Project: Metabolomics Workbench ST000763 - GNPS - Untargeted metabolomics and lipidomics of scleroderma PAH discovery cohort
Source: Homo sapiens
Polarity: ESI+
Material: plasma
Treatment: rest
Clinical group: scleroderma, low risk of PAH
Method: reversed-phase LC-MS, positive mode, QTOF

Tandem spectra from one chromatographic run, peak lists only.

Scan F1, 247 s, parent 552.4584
M/Z: 517.456 535.482 499.453 499.472 385.280 471.432 535.455 451.282 74.097 479.361 104.108 184.072 479.383 499.428
INTENSITY: 100 43 31 26 21 21 21 16 16 15 12 11 10 8

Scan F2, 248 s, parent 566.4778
M/Z: 566.475 369.352 88.113
INTENSITY: 100 79 25

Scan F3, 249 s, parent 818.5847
M/Z: 818.585 800.577 184.073
INTENSITY: 100 21 14

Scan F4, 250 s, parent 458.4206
M/Z: 88.113 458.422 398.296 397.301 285.161 441.349 173.043 416.340 441.376
INTENSITY: 100 91 31 8 6 5 5 5 4

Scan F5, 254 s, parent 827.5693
M/Z: 827.566 767.462 436.344 437.344 100.112 391.282 437.192 184.071 392.286 413.277 809.562 783.429 669.492 664.342
INTENSITY: 100 12 8 7 7 3 3 2 2 2 1 1 1 1

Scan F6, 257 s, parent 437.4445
M/Z: 392.287 149.023 150.027 88.113 167.033 280.163 437.446 168.038 279.161 391.283 262.151 350.343 419.390 261.153
INTENSITY: 100 74 33 15 15 12 11 8 8 8 6 5 5 4

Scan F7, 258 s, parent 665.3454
M/Z: 665.352 603.424 237.159 605.440 133.063 119.087 647.449 602.451 624.395 184.072 59.064 603.447 315.098 429.184
INTENSITY: 100 24 16 15 13 10 5 4 4 4 3 3 3 3

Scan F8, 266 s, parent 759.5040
M/Z: 759.502 219.174 742.489 184.072 429.378 177.126 741.498
INTENSITY: 100 61 22 13 8 7 3

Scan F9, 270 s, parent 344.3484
M/Z: 344.350 327.077 327.204 327.014 98.984 251.001 153.072 174.991 251.043 233.038 215.028
INTENSITY: 100 89 11 9 8 8 5 5 5 4 4

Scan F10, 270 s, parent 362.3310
M/Z: 362.328 279.176 327.258 345.199 279.207 165.106 302.180 279.095 218.114 214.994 279.226 275.256 215.128 158.954
INTENSITY: 100 11 5 4 4 3 3 3 2 2 1 1 1 1

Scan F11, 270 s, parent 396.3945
M/Z: 59.063 396.397 338.335 351.349 309.194
INTENSITY: 100 93 11 11 7

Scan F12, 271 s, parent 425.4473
M/Z: 88.113 425.447 408.340 240.153
INTENSITY: 100 26 9 8

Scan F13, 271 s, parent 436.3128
M/Z: 391.284 149.023 419.164 167.034 279.159 419.315 261.151
INTENSITY: 100 97 35 16 15 9 5

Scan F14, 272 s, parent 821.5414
M/Z: 786.506 350.169 568.339 219.172 804.519 431.236
INTENSITY: 100 45 37 15 9 5

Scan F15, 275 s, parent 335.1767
M/Z: 335.179 271.203 279.117 149.025 243.175 215.141 223.054 193.036 241.193 213.164 159.079 277.123 57.078 205.043
INTENSITY: 100 26 18 13 11 10 9 7 6 5 4 4 4 4

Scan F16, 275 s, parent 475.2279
M/Z: 419.165 475.227 418.163 417.155 335.176 147.020 361.092 363.101 148.023 362.097 271.205
INTENSITY: 100 65 24 14 11 7 6 5 5 4 4

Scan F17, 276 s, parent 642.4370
M/Z: 625.320 625.408 642.434 505.350 385.296 513.201 487.342 569.262 239.236 119.086 568.255 512.189
INTENSITY: 100 50 35 30 18 12 10 10 7 6 5 5

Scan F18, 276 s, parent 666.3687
M/Z: 621.309 666.367 509.185 565.247
INTENSITY: 100 82 12 10

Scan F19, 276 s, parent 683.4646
M/Z: 623.315 622.314 567.255 511.191 624.436 510.189 500.445 566.251 621.312
INTENSITY: 100 18 16 16 12 10 9 6 5

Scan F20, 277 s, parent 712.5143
M/Z: 694.356 621.311 88.114 643.286 644.306 89.118 453.109 184.072 694.405 90.119
INTENSITY: 100 93 58 32 32 17 10 8 6 5

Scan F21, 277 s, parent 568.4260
M/Z: 568.430 476.369 512.193 338.264 533.448 550.405 551.473 159.114 171.113 235.144 277.197 135.117 104.109 551.408
INTENSITY: 100 8 7 6 5 4 4 4 3 3 2 2 2 2

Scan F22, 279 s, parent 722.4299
M/Z: 722.425 621.308 102.128 509.183 565.246
INTENSITY: 100 59 40 5 3

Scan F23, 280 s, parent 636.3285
M/Z: 621.308 565.202 565.257 335.174 453.118
INTENSITY: 100 30 10 8 6

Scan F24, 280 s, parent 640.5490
M/Z: 623.316 567.254 511.191 510.189 566.252 455.129 454.126 622.315 336.181 337.184 280.118
INTENSITY: 100 32 28 18 9 8 6 6 5 4 4

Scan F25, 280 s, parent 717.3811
M/Z: 717.371 184.074 97.077 659.275 643.282 184.089 621.318 616.164
INTENSITY: 100 45 45 16 7 6 5 5

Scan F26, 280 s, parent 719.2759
M/Z: 719.278 184.074 701.559 659.258 99.092 659.235 367.093 391.131 465.352
INTENSITY: 100 16 3 2 1 1 1 1 1

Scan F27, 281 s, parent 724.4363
M/Z: 724.434 623.314 683.231 102.129 622.313 103.133 621.311 184.072 567.250 511.190 667.210
INTENSITY: 100 26 26 14 7 4 3 2 1 1 1

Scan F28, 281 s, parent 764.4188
M/Z: 621.308 143.154 144.158 663.317 509.187 565.246 704.298 143.117
INTENSITY: 100 69 17 14 13 10 8 6

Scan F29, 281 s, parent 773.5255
M/Z: 219.175 184.074 191.142 756.491 153.138 700.430 185.076 153.095 756.518 153.108 756.470 191.154 86.105
INTENSITY: 100 72 17 15 15 12 11 10 7 6 5 4 4

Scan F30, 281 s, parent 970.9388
M/Z: 621.312 350.342 638.344 683.231 509.177 565.258 660.902 622.307 660.399 950.433 643.294
INTENSITY: 100 47 25 23 12 10 9 8 5 4 4

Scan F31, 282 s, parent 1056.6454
M/Z: 621.309 638.337 1056.647 666.368 565.246 509.186
INTENSITY: 100 38 16 8 6 5

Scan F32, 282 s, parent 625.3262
M/Z: 625.323 565.250 569.259 513.199 509.184 512.198 456.128 568.263 457.133 225.062 453.127 336.180 511.201 338.181
INTENSITY: 100 27 14 13 11 7 6 5 4 4 3 3 3 3

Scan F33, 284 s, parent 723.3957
M/Z: 102.129 622.313 103.132 621.312 103.088
INTENSITY: 100 66 20 15 6

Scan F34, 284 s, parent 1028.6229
M/Z: 621.310 638.337 1028.609 565.244 509.183
INTENSITY: 100 34 13 9 4

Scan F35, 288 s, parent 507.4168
M/Z: 507.422 88.113 89.116 447.378 424.230
INTENSITY: 100 69 14 5 3

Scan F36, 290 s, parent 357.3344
M/Z: 339.328 267.269 270.149 57.075 88.110 297.189 148.897 151.150
INTENSITY: 100 32 11 8 7 7 6 5

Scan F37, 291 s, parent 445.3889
M/Z: 428.367 417.373 385.346 399.361 427.357 403.355 137.059 165.091 235.170 207.134 193.122 217.122 177.089 151.074
INTENSITY: 100 64 35 32 30 27 19 17 12 10 9 7 7 7

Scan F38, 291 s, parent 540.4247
M/Z: 540.428 505.390 523.418 88.115 177.118 487.251 265.182 419.361 487.408 223.059 84.079
INTENSITY: 100 24 16 10 8 8 8 7 5 4 2

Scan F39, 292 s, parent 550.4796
M/Z: 550.477 88.113 165.092 490.254 429.356 263.138 429.392 515.455 204.976 380.220 492.279 487.434
INTENSITY: 100 37 19 18 15 5 4 3 3 3 2 2

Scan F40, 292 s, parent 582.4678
M/Z: 413.326 565.408 431.339 129.055 547.391 267.268 111.046 59.061 119.086 147.071 147.061
INTENSITY: 100 93 63 13 9 6 5 4 4 4 4

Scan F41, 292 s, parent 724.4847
M/Z: 724.490 683.230 102.128 665.411 541.421
INTENSITY: 100 42 5 4 3

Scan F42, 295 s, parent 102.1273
M/Z: 102.130 60.048 60.084 58.068 74.098
INTENSITY: 100 35 29 4 2

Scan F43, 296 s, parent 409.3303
M/Z: 149.023 392.287 150.026 409.329 167.034 280.161 177.087 168.037 57.072 71.087
INTENSITY: 100 71 41 33 16 12 8 7 6 5

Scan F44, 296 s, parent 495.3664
M/Z: 413.267 495.364 419.349 153.055 435.338 125.059
INTENSITY: 100 42 39 12 8 8

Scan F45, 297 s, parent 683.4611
M/Z: 683.462 623.316 59.064 510.193 622.317 623.441 567.265 624.437 511.184 554.207 667.204 566.248 509.184
INTENSITY: 100 15 4 4 4 3 3 3 3 1 1 1 1

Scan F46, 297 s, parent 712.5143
M/Z: 712.509 88.114 653.436 184.071 529.430 250.180 59.060
INTENSITY: 100 12 4 2 1 1 1

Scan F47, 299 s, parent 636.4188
M/Z: 619.292 563.236 619.268 257.188 88.115 576.329 445.373 507.169 269.188
INTENSITY: 100 18 13 9 5 5 5 5 4

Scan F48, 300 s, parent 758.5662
M/Z: 758.557 698.528 184.074 639.449 697.518 515.457 741.526 699.425 700.531 575.463 700.489 624.318
INTENSITY: 100 33 14 8 4 2 2 2 2 2 2 1

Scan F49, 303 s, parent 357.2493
M/Z: 357.249 348.249 162.947 222.019 236.237 118.922 264.275 88.113 107.089 184.074 240.029 220.913 166.067 163.949
INTENSITY: 100 46 27 14 7 7 5 4 4 4 4 4 3 3

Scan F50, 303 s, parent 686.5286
M/Z: 675.542 638.451 184.073 686.528 514.460 676.548
INTENSITY: 100 41 38 22 22 9

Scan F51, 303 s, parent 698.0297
M/Z: 638.452 639.453 514.458 515.460 698.030 638.154
INTENSITY: 100 81 73 51 14 4

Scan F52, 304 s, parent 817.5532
M/Z: 817.551 688.395 632.335 576.269 744.454 219.174 713.490 163.112 800.524 503.293 757.548 470.226 697.521
INTENSITY: 100 73 33 19 19 11 9 7 7 4 4 4 4

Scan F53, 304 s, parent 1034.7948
M/Z: 697.523 1034.790 638.452 698.528 514.461
INTENSITY: 100 46 20 7 6

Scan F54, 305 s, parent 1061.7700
M/Z: 1061.772 697.527 698.522 638.460 514.455 639.463 699.546 750.516
INTENSITY: 100 62 29 12 4 4 3 3

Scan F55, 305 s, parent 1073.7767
M/Z: 1073.786 697.526 698.529 1042.768 638.453 639.460 1013.222 514.460 774.505 1043.254 775.505 1043.767
INTENSITY: 100 85 32 25 17 8 5 5 4 4 4 4

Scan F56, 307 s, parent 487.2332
M/Z: 417.160 487.239 147.021 361.096
INTENSITY: 100 50 9 9

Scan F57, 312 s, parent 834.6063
M/Z: 816.584 492.479 649.519 776.582 184.073 723.560 776.541 236.236 701.561 474.465 510.484 703.561 664.439 702.559
INTENSITY: 100 75 47 42 34 23 23 16 14 13 10 10 7 7

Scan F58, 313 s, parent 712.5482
M/Z: 701.557 184.073 664.467 540.476 702.565
INTENSITY: 100 42 38 22 9

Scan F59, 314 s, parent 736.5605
M/Z: 678.506 736.552 184.073
INTENSITY: 100 27 19

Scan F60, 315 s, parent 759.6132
M/Z: 701.560 184.073 759.609
INTENSITY: 100 24 19

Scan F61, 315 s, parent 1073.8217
M/Z: 723.541 1073.815 664.464 724.545 540.474
INTENSITY: 100 54 16 9 5

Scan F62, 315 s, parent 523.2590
M/Z: 523.262 159.080 215.084 159.021 107.049 131.088 253.125 144.058 145.063 141.069 131.048
INTENSITY: 100 33 11 10 6 4 4 2 2 2 2

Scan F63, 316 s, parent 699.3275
M/Z: 640.472 639.160 516.473 654.483 682.407 184.072 697.527 657.177 601.513 595.159 522.149 638.163 682.363 638.138
INTENSITY: 100 92 47 22 19 13 11 10 9 6 6 5 5 5

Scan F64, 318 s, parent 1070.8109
M/Z: 1070.799 723.537 1052.774 680.413 1012.617 1052.804 726.505 621.362 679.394 599.498 621.317 680.383 724.532 812.487
INTENSITY: 100 11 5 5 5 3 3 3 2 2 2 2 2 2

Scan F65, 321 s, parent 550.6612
M/Z: 550.663 59.062 515.467 533.455 427.366 165.090 403.370 548.916 487.392
INTENSITY: 100 24 12 6 5 3 3 1 1

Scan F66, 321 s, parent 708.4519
M/Z: 88.113 621.347 184.072 649.509 650.433 186.077 270.139 567.430 185.073 632.329 593.495 525.498
INTENSITY: 100 47 23 17 12 8 6 6 6 5 5 5

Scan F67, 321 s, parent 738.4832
M/Z: 738.492 721.530 184.072 88.112 680.523 423.282 545.497 726.516 703.521 555.433 281.247 549.478 348.322 727.515
INTENSITY: 100 12 9 5 4 2 2 2 2 1 1 1 1 1

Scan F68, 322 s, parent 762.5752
M/Z: 704.523 762.568 184.073
INTENSITY: 100 34 17

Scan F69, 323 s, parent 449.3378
M/Z: 449.343 59.063 431.382
INTENSITY: 100 55 13

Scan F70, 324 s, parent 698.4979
M/Z: 653.441 639.455 638.174 119.084 515.462 695.560 638.123 681.406 535.342 689.567 653.481
INTENSITY: 100 54 39 29 19 16 14 11 10 7 7

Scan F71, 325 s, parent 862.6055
M/Z: 804.553 862.601 775.573 184.075 602.524
INTENSITY: 100 21 10 9 5

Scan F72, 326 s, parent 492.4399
M/Z: 492.438 429.373 102.129 475.300 363.168 447.347 165.089 419.237
INTENSITY: 100 92 29 12 9 8 8 5

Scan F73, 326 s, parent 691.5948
M/Z: 184.074 185.076 186.078 673.554
INTENSITY: 100 33 15 5

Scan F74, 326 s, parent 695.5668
M/Z: 695.561 580.541 636.493 512.504 693.354 482.501 506.494 184.072
INTENSITY: 100 17 16 9 1 1 1 1

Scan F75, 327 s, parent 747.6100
M/Z: 689.560 747.606 184.073
INTENSITY: 100 42 34

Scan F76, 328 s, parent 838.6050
M/Z: 780.554 184.073
INTENSITY: 100 29

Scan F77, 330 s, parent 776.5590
M/Z: 717.445 593.453 184.072 571.473 731.536 146.982 730.535
INTENSITY: 100 94 10 8 5 5 4

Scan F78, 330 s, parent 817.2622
M/Z: 730.537 184.073
INTENSITY: 100 10

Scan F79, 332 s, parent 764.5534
M/Z: 764.547 184.074 752.520 575.505 730.531 705.442 731.551 623.499 581.441 581.475 693.453 717.445 731.525 753.549
INTENSITY: 100 15 12 7 3 3 3 2 2 2 2 2 1 1

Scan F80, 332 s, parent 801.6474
M/Z: 219.175 784.527
INTENSITY: 100 22

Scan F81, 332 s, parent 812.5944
M/Z: 754.538 184.073 752.522 627.529
INTENSITY: 100 15 7 7

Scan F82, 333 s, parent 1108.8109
M/Z: 1108.803 752.520 802.516 753.526 749.564 753.556 776.531 711.552 750.562 731.534 806.518 755.539 754.543 1046.777
INTENSITY: 100 37 8 6 6 5 5 5 5 5 4 4 4 2

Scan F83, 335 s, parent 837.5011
M/Z: 837.500 752.519 652.539 779.544 693.451 569.464 819.610 750.535 184.071 793.523 778.492 693.414 429.379
INTENSITY: 100 50 12 8 7 5 5 4 4 4 3 2 2

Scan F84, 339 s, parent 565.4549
M/Z: 565.461 489.393 429.380 59.062 505.452 373.306 233.163 530.442 487.407 429.354 59.076 223.047
INTENSITY: 100 79 23 21 7 6 4 4 4 4 4 3

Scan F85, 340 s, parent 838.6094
M/Z: 780.552 838.599 184.073
INTENSITY: 100 31 12

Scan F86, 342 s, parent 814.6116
M/Z: 756.553 184.073 755.459 631.466
INTENSITY: 100 13 6 5

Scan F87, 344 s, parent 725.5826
M/Z: 666.483 542.490
INTENSITY: 100 57

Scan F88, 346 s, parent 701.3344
M/Z: 184.073 683.573
INTENSITY: 100 9

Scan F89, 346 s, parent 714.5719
M/Z: 703.573 666.479 184.072 542.490 573.486 704.577
INTENSITY: 100 36 36 18 14 11

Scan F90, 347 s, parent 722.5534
M/Z: 722.546 520.506 502.499 693.008 682.447 184.072 462.793 693.507 656.430 280.263 581.479 652.425 581.504 638.424
INTENSITY: 100 7 7 7 4 3 2 2 1 1 1 1 1 1

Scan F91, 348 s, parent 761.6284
M/Z: 703.573 184.073
INTENSITY: 100 27
